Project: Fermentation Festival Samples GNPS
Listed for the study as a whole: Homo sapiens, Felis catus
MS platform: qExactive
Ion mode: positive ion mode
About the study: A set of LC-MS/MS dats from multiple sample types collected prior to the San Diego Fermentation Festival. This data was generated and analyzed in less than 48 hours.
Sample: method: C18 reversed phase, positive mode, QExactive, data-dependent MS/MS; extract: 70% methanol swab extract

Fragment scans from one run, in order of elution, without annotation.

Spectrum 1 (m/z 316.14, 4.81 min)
105.0337 ... 24, 106.0371 ... 15, 149.0596 ... 100, 150.0629 ... 97

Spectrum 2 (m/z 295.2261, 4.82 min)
105.0702 ... 23, 107.0858 ... 22, 109.0649 ... 6, 109.1016 ... 21, 111.0809 ... 10, 119.0856 ... 19, 121.1012 ... 15, 123.0804 ... 6, 125.0959 ... 6, 127.1116 ... 28, 133.1013 ... 30, 135.0804 ... 9, 135.1170 ... 15, 147.1166 ... 30, 149.1322 ... 8, 151.1116 ... 20, 153.1268 ... 6, 161.1322 ... 18, 165.1272 ... 20, 175.1115 ... 6, 175.1479 ... 7, 179.1429 ... 100, 195.1373 ... 7, 231.2104 ... 19, 249.2206 ... 9, 259.2057 ... 12, 277.2159 ... 51, 295.2262 ... 71

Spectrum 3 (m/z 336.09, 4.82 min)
105.0338 ... 100, 106.0371 ... 16, 107.0399 ... 3, 149.0596 ... 85, 150.0629 ... 16, 151.0650 ... 7, 152.0681 ... 3, 182.9945 ... 4, 197.0119 ... 7, 198.0155 ... 3, 201.0048 ... 22, 215.0219 ... 2, 219.0152 ... 6, 268.0573 ... 2, 271.0461 ... 11, 289.0566 ... 2, 294.2421 ... 3, 331.0456 ... 3

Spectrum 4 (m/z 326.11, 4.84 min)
105.0338 ... 71, 106.0372 ... 2, 149.0596 ... 100, 150.0629 ... 3, 207.0497 ... 3, 225.0602 ... 3, 251.0757 ... 3, 285.0601 ... 3, 303.0709 ... 7, 311.0756 ... 7

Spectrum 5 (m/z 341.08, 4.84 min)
105.0338 ... 100, 106.0369 ... 2, 148.9886 ... 7, 149.0596 ... 79, 180.9784 ... 3, 210.9888 ... 7, 218.9938 ... 7, 237.0045 ... 16, 263.0198 ... 15, 264.0182 ... 2, 281.0305 ... 25, 282.0305 ... 3

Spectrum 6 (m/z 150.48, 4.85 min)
105.0338 ... 35, 106.0371 ... 100, 107.0397 ... 6

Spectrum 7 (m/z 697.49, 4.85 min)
107.0863 ... 9, 125.0959 ... 20, 139.0743 ... 6, 149.0596 ... 26, 149.9853 ... 5, 163.1111 ... 6, 189.1121 ... 13, 213.0797 ... 31, 213.1098 ... 6, 227.1270 ... 100, 231.0900 ... 24, 245.0464 ... 9, 245.0693 ... 69, 263.0808 ... 38, 283.0850 ... 25, 301.0955 ... 43, 337.1038 ... 7, 339.1106 ... 8, 371.0812 ... 10, 382.1336 ... 7, 383.1453 ... 9, 394.1095 ... 6, 425.9787 ... 8, 453.1801 ... 53, 509.2075 ... 64, 572.0316 ... 6, 629.0406 ... 6, 679.3071 ... 8

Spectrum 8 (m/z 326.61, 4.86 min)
105.0338 ... 74, 106.0372 ... 5, 149.0596 ... 100, 150.0629 ... 10, 207.0500 ... 3, 225.0601 ... 2, 251.0764 ... 3, 285.0595 ... 3, 303.0708 ... 6, 311.0756 ... 6

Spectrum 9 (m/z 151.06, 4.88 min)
105.0338 ... 79, 106.0371 ... 58, 107.0398 ... 100

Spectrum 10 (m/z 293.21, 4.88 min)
105.0704 ... 9, 107.0859 ... 9, 109.0651 ... 10, 109.1016 ... 14, 119.0854 ... 14, 121.1013 ... 12, 123.0803 ... 9, 131.0854 ... 8, 133.1010 ... 10, 135.1167 ... 7, 137.0960 ... 18, 145.1007 ... 7, 149.0960 ... 17, 151.1115 ... 100, 155.1066 ... 19, 159.1169 ... 8, 161.0959 ... 8, 163.1113 ... 12, 165.1270 ... 11, 177.1279 ... 14, 179.1428 ... 13, 191.1426 ... 8, 223.1324 ... 7, 229.1943 ... 7, 247.2050 ... 14, 257.1897 ... 7, 275.2001 ... 21, 293.2103 ... 56

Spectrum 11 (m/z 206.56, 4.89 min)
105.0338 ... 100, 106.0370 ... 4, 160.9904 ... 3, 179.0013 ... 17, 197.0119 ... 53

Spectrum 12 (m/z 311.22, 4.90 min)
105.0699 ... 16, 107.0858 ... 19, 109.0650 ... 18, 109.1014 ... 33, 111.0808 ... 21, 119.0857 ... 27, 121.1012 ... 20, 123.0802 ... 19, 123.1169 ... 12, 125.0962 ... 23, 127.1114 ... 13, 131.0849 ... 14, 133.1012 ... 26, 135.1165 ... 11, 137.0597 ... 17, 137.0959 ... 32, 145.1012 ... 13, 147.1168 ... 14, 149.0959 ... 22, 151.1115 ... 22, 155.1064 ... 35, 159.1165 ... 12, 163.1110 ... 16, 177.1274 ... 12, 223.1326 ... 12, 247.2049 ... 16, 275.2003 ... 44, 293.2104 ... 100
